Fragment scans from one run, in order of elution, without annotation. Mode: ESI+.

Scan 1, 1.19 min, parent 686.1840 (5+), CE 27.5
	239.1497:86.6
	243.1233:52.3
	269.1393:16.8
	283.1760:100.0
	287.1499:56.0
	313.1649:11.7
	327.2022:75.7
	331.1762:53.3
	371.2283:59.1
	375.2024:44.7
	415.2552:42.0
	419.2291:42.4
	459.2806:31.8
	463.2551:32.3
	503.3080:22.4
	507.2809:21.5
	551.3084:14.1
	1332.7483:17.8

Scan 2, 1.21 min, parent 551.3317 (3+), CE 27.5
	117.0909:4.4
	119.0491:5.4
	131.0703:9.4
	133.0863:100.0
	137.0602:19.1
	155.0701:9.6
	175.0965:5.9
	177.1131:30.7
	195.1235:3.7
	239.1494:5.9
	243.1227:3.6
	269.1389:8.5
	283.1758:3.7
	357.1898:4.2
	807.4291:4.4
	807.9324:6.9
	1204.9751:4.0
	1364.3287:4.5

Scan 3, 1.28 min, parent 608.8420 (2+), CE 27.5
	87.0444:17.8
	89.0600:100.0
	91.9527:6.2
	111.0448:6.6
	131.0709:5.4
	133.0864:62.4
	177.1122:14.0
	349.1852:4.8
	393.2125:5.5
	437.2351:9.1
	453.2133:5.7
	481.2626:6.1
	525.2896:6.4
	979.5281:10.5
	1023.5651:9.5
	1039.5300:5.1
	1040.5310:5.7
	1067.5844:6.6

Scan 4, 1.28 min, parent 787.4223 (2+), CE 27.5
	787.4327:100.0
	1551.8741:2.9

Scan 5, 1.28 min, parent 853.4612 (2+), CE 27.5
	853.4719:100.0
	1683.9557:2.1

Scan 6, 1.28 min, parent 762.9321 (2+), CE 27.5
	133.0864:100.0
	177.1126:20.0
	305.1575:21.1
	349.1848:27.7
	393.2104:30.9
	437.2368:37.0
	481.2631:42.8
	525.2903:38.2
	569.3167:34.3
	613.3434:22.5
	1124.6179:47.5
	1125.1193:57.2
	1155.6392:21.5
	1199.6621:28.8
	1243.6896:40.6
	1287.7188:52.1
	1331.7467:37.4
	1375.7751:29.8

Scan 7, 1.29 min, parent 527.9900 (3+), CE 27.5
	145.3969:30.8
	162.0500:46.4
	162.1281:31.2
	163.6531:29.8
	176.0419:35.4
	176.0658:45.1
	243.7449:42.2
	246.2765:35.5
	248.7739:31.3
	290.0187:42.4
	319.5000:50.8
	412.0231:47.0
	762.2933:64.2
	773.4086:95.6
	1144.9375:66.6
	1381.6118:81.9
	1507.8353:100.0

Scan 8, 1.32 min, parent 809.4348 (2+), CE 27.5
	809.4459:100.0
	1595.9047:2.7
	1596.9011:0.5

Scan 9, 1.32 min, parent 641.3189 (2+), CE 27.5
	89.0587:2.5
	91.9531:1.3
	133.0863:2.0
	138.1873:6.9
	611.3260:2.0
	641.3284:22.2
	941.5263:4.4
	942.0261:7.6
	942.5264:5.5
	943.0331:1.5
	1243.6901:100.0
	1244.6864:11.0

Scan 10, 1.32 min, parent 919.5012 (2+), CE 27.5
	919.5121:100.0
	1816.0323:2.7
	1817.0319:3.0

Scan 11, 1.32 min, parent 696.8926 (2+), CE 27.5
	111.0443:10.1
	133.0863:100.0
	177.1125:21.5
	261.1318:12.7
	305.1587:17.3
	349.1842:20.2
	393.2103:22.4
	437.2367:26.1
	481.2627:32.3
	525.2903:25.0
	569.3163:12.5
	873.4697:9.1
	1023.5544:8.3
	1067.5864:16.3
	1111.6107:25.3
	1155.6376:31.0
	1199.6638:31.1
	1243.6914:20.2

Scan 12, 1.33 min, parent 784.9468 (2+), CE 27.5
	133.0863:100.0
	177.1127:23.2
	305.1582:22.4
	349.1838:29.1
	393.2106:41.2
	437.2366:47.0
	481.2633:54.6
	525.2891:55.8
	569.3167:44.2
	613.3414:30.0
	657.3716:18.5
	1155.6334:19.0
	1199.6660:27.9
	1243.6934:43.0
	1287.7185:59.6
	1331.7433:67.5
	1375.7692:62.8
	1419.7913:39.5

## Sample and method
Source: Mus musculus
Instrument: Thermo Q Exactive Orbitrap
Material: blood plasma
Medium: high-fat diet
Treatment: vehicle
Sample: chromatography: Reversed phase; Thermo Acclaim C30 (150 x 2.1mm,3um); sample source: Plasma; diet: HFD
Title: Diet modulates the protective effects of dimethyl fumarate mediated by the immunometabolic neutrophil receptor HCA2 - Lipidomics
